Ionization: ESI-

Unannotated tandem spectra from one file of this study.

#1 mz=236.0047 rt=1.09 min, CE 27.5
MAJOR [above 40% of base peak]: 61.9883
MODERATE [10-40%]: 68.8482

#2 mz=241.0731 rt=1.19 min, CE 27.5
MAJOR [above 40% of base peak]: 196.9842; 130.9926; 118.9182; 61.9883
MODERATE [10-40%]: 241.0728; 212.9196; 68.9957
MINOR [below 10%]: 220.9841; 198.0675; 194.9088; 192.9893; 164.9111; 148.9161; 102.9232

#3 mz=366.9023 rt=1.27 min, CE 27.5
MAJOR [above 40% of base peak]: 146.9661; 61.9883
MODERATE [10-40%]: 112.9859

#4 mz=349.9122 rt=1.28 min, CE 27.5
MAJOR [above 40% of base peak]: 129.9758; 61.9883

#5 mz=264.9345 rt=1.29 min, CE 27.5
MAJOR [above 40% of base peak]: 112.9857
MODERATE [10-40%]: 96.9601

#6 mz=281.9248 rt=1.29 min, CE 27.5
MAJOR [above 40% of base peak]: 129.9757; 61.9883

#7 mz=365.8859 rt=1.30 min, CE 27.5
MAJOR [above 40% of base peak]: 129.9758; 61.9883
MODERATE [10-40%]: 112.9855

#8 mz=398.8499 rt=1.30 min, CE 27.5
MAJOR [above 40% of base peak]: 146.9659; 61.9883
MODERATE [10-40%]: 297.1528; 162.9399; 129.9758

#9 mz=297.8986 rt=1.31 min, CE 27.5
MAJOR [above 40% of base peak]: 129.9757; 61.9883
MINOR [below 10%]: 145.9496

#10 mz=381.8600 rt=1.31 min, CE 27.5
MAJOR [above 40% of base peak]: 129.9758; 61.9883
MODERATE [10-40%]: 145.9498
MINOR [below 10%]: 297.1524; 112.9856

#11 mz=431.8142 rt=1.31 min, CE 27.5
MAJOR [above 40% of base peak]: 162.9398; 61.9883

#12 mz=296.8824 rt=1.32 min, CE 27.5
MAJOR [above 40% of base peak]: 128.9596
MODERATE [10-40%]: 183.0119
MINOR [below 10%]: 61.9882

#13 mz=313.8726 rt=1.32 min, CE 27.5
MAJOR [above 40% of base peak]: 61.9883
MODERATE [10-40%]: 145.9497

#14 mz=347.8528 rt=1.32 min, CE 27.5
MAJOR [above 40% of base peak]: 162.9398; 61.9883
MODERATE [10-40%]: 68.8599

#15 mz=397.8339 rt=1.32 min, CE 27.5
MAJOR [above 40% of base peak]: 145.9497; 61.9883
MODERATE [10-40%]: 297.1528

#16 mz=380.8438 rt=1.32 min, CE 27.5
MAJOR [above 40% of base peak]: 128.9596
MODERATE [10-40%]: 297.1528

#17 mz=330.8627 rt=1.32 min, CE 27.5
MAJOR [above 40% of base peak]: 61.9883
MODERATE [10-40%]: 162.9399

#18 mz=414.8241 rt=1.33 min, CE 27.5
MAJOR [above 40% of base peak]: 162.9399; 61.9883
MINOR [below 10%]: 145.9495

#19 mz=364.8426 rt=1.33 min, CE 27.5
MAJOR [above 40% of base peak]: 162.9397; 112.9856; 61.9883

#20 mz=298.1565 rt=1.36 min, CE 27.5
MAJOR [above 40% of base peak]: 298.1562; 61.9883
MODERATE [10-40%]: 129.9758

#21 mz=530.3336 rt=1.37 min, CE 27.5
MAJOR [above 40% of base peak]: 68.8650; 61.9883

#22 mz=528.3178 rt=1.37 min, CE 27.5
MAJOR [above 40% of base peak]: 61.9883
MODERATE [10-40%]: 68.9145

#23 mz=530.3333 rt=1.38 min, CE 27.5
MAJOR [above 40% of base peak]: 61.9882
MODERATE [10-40%]: 68.9732

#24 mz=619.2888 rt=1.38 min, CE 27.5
MAJOR [above 40% of base peak]: 68.8755

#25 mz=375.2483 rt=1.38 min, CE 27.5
MAJOR [above 40% of base peak]: 375.2482
MODERATE [10-40%]: 68.7885

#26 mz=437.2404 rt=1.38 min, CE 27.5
MAJOR [above 40% of base peak]: 61.9883
MINOR [below 10%]: 152.9962

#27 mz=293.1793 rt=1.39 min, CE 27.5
MAJOR [above 40% of base peak]: 293.1790; 96.9601

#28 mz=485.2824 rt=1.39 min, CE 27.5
MAJOR [above 40% of base peak]: 485.2820
MODERATE [10-40%]: 61.9883
MINOR [below 10%]: 53.9227

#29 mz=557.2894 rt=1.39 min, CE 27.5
MAJOR [above 40% of base peak]: 329.2482; 61.9883

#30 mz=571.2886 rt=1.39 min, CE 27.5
MAJOR [above 40% of base peak]: 69.0093
